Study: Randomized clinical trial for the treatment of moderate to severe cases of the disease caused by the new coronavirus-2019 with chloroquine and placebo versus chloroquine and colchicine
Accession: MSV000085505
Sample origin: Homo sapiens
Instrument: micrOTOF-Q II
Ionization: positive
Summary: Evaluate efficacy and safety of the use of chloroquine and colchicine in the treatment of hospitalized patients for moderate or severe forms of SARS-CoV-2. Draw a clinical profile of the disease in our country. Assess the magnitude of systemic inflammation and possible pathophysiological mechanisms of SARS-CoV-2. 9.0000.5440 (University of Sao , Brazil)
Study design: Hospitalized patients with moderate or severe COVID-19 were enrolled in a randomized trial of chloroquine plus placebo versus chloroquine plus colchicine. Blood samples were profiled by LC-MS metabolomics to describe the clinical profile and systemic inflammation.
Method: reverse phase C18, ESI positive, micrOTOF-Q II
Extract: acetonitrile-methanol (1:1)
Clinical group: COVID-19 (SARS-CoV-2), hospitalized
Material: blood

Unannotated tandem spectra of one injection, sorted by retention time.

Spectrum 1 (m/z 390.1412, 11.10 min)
Major (>15%) | 144.0405; 114.0597; 327.1591; 330.1215; 301.9867; 315.8132; 313.0877; 183.8017; 188.0796; 371.2013; 128.0398; 279.9684; 349.8320; 331.1432

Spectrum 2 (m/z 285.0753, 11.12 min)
Major (>15%) | 285.0784
Minor (<15%) | 257.0801; 169.9678; 89.0334; 100.9899; 105.0261; 125.0345; 95.0789; 190.9176; 143.0621; 154.0344; 258.0814; 259.0694; 163.0419

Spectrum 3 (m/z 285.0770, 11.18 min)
Major (>15%) | 285.0758
Minor (<15%) | 91.0486; 257.0842; 125.0079; 258.0847; 56.0529; 119.0671; 162.9554; 140.0186; 116.0388; 138.9967; 223.0824; 131.0450; 137.9832

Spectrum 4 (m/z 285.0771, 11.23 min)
Major (>15%) | 285.0754
Minor (<15%) | 108.9124; 255.0630; 143.0584; 125.0301; 156.0297; 258.0838; 117.0757; 265.1242; 90.9543; 257.0697; 259.0698; 119.0656; 251.9430

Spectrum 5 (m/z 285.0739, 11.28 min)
Major (>15%) | 285.0775
Minor (<15%) | 116.0468; 124.0035; 257.1421; 242.0597; 180.0924; 258.0446; 104.9911; 255.0834; 257.0246; 216.8705; 91.0415; 229.7555

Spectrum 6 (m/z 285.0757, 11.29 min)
Major (>15%) | 285.0776
Minor (<15%) | 125.0151; 117.0526; 106.8985; 193.1230; 145.1115; 243.0459; 140.0190; 154.0242; 259.0847; 155.9985; 258.0757; 257.0699; 259.3015

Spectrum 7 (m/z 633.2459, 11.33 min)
Major (>15%) | 633.2501; 299.1320
Minor (<15%) | 429.1508; 271.1350; 598.7104; 312.0137; 427.1724; 247.8390; 268.1205; 346.0212; 589.9714; 376.1175; 272.0984; 571.9643

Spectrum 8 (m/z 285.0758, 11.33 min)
Major (>15%) | 285.0738
Minor (<15%) | 119.0691; 116.0446; 266.1148; 89.0310; 104.0419; 117.0450; 221.1042; 258.9065; 134.9721; 107.0747; 125.0174; 258.0920; 257.0703

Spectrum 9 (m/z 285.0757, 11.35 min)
Major (>15%) | 285.0721
Minor (<15%) | 118.0581; 259.0744; 117.0504; 92.0465; 257.0760; 106.0291; 93.0247; 258.1021; 119.0680; 138.0048; 141.0382; 105.0373; 144.0631

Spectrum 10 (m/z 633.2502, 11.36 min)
Major (>15%) | 633.2484; 299.1444
Minor (<15%) | 506.8330; 286.8677; 286.1094; 327.2401; 455.3712; 610.8140; 619.3606; 342.0186; 401.3305; 285.1157; 315.1293; 335.1391

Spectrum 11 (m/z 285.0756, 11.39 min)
Major (>15%) | 285.0743
Minor (<15%) | 117.0543; 125.0167; 155.0207; 89.0315; 158.0007; 118.0631; 104.0416; 253.0422; 106.0754; 259.0834; 131.9773; 167.0023; 264.2592

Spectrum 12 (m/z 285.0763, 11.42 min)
Major (>15%) | 285.0754
Minor (<15%) | 117.0540; 119.0676; 271.0349; 104.0939; 118.0561; 155.0291; 206.0816; 103.0408; 247.7487; 96.0822; 165.0699; 257.0847

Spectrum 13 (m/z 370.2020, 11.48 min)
Major (>15%) | 370.2040; 324.1932; 310.1681; 311.1859
Minor (<15%) | 105.0673; 97.0066; 115.0503; 132.0110; 117.0707; 352.2566; 264.9907; 255.8957; 264.1907; 277.9176

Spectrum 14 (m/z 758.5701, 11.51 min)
Major (>15%) | 758.5615
Minor (<15%) | 722.9879; 391.8984; 738.2685; 424.9277; 513.8035; 373.2234; 504.7226; 584.7778; 533.7454; 114.0624; 150.9951; 324.8468; 506.7492

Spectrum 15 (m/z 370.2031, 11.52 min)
Major (>15%) | 370.2005
Minor (<15%) | 310.1858; 264.1682; 129.0608; 324.1969; 325.1901; 260.0508; 94.0613; 97.0586; 132.0028; 109.0035; 160.8127; 266.2064; 263.1803

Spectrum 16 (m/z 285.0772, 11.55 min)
Major (>15%) | 285.0778
Minor (<15%) | 105.0494; 257.0952; 143.0580; 138.0125; 140.0158; 133.9467; 118.0620; 116.0467; 155.1329; 244.0465; 89.0315; 123.0323

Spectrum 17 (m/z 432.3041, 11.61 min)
Major (>15%) | 414.2905; 372.2322; 339.2574; 321.2383; 297.2704; 302.8695; 352.2415; 359.3063; 412.2980
Minor (<15%) | 255.0069; 371.1270; 325.9537; 414.4295; 107.0180

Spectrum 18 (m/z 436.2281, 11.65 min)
Major (>15%) | 291.1475; 306.1694; 292.1484; 362.2247; 352.1685
Minor (<15%) | 307.1709; 293.1402; 153.0697; 180.0771; 353.1647

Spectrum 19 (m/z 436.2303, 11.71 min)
Major (>15%) | 291.1416; 306.1668
Minor (<15%) | 292.1458; 352.1834; 307.1645; 362.2116; 293.1404

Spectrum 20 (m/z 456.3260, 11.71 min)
Major (>15%) | 456.3249
Minor (<15%) | 328.1453; 293.1578; 277.2078; 379.2321; 351.2439; 300.1468; 95.0794; 149.1253; 419.9760; 295.2276; 291.1209; 373.8048; 328.9400

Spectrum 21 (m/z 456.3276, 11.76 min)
Major (>15%) | 456.3239; 379.2301
Minor (<15%) | 415.1941; 292.1387; 430.2106; 318.8801; 438.3729; 278.1546; 398.9500; 79.0513; 307.2125; 370.0563; 360.0975; 363.2636

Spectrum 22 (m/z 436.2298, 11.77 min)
Major (>15%) | 291.1453; 306.1685; 292.1592
Minor (<15%) | 345.2573; 362.1933; 392.1093; 352.2113; 95.0792; 155.0831; 339.8971; 192.0670; 346.1004; 165.0359; 153.0676

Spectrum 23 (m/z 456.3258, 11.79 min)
Major (>15%) | 277.2110; 320.8245; 431.8651; 336.9798; 420.0569; 329.1517; 431.1927; 353.2065; 380.3060; 301.1599; 379.3918; 343.0062; 394.2036; 342.0350

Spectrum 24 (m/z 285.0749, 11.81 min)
Major (>15%) | 125.0106; 118.0546; 131.0215; 127.0025; 109.0971; 119.0658; 105.0353; 143.0531; 259.0821; 91.0253; 206.0745; 117.0505; 257.0879; 139.0016

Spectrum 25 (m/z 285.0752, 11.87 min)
Major (>15%) | 285.0782
Minor (<15%) | 118.0594; 117.0602; 256.0699; 156.0323; 243.0374; 257.0767; 259.0684; 141.0435; 109.0726; 125.0115; 143.0670; 179.0619; 149.9758

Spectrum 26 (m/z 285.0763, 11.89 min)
Major (>15%) | 285.0742
Minor (<15%) | 257.0884; 125.0089; 116.0497; 115.9578; 117.0549; 118.0616; 100.0112; 90.9135; 154.0481; 118.9385; 104.0451; 145.0724; 259.9691

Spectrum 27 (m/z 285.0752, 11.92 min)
Major (>15%) | 285.0763
Minor (<15%) | 118.0591; 258.0756; 143.0592; 119.0670; 105.0420; 127.0063; 272.8844; 104.0437; 257.2704; 121.1136; 257.1245

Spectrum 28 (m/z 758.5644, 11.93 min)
Major (>15%) | 758.5648; 124.9992
Minor (<15%) | 398.3221; 614.9528; 578.9995; 659.3278; 295.1892; 345.1135; 680.8906; 427.7759; 510.8686; 461.0516; 184.0641; 281.2224

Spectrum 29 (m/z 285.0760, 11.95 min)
Major (>15%) | 285.0718
Minor (<15%) | 143.0576; 98.9921; 122.9991; 127.0170; 166.0084; 92.8921; 117.0565; 104.0485; 115.0020; 154.0307; 156.0372; 111.1089; 105.0314

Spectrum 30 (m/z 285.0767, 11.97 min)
Major (>15%) | 285.0776; 91.0463
Minor (<15%) | 116.0507; 105.0255; 119.0598; 125.0079; 258.0987; 104.0736; 233.1815; 154.0317; 172.0698; 91.1141; 257.2578; 126.0198
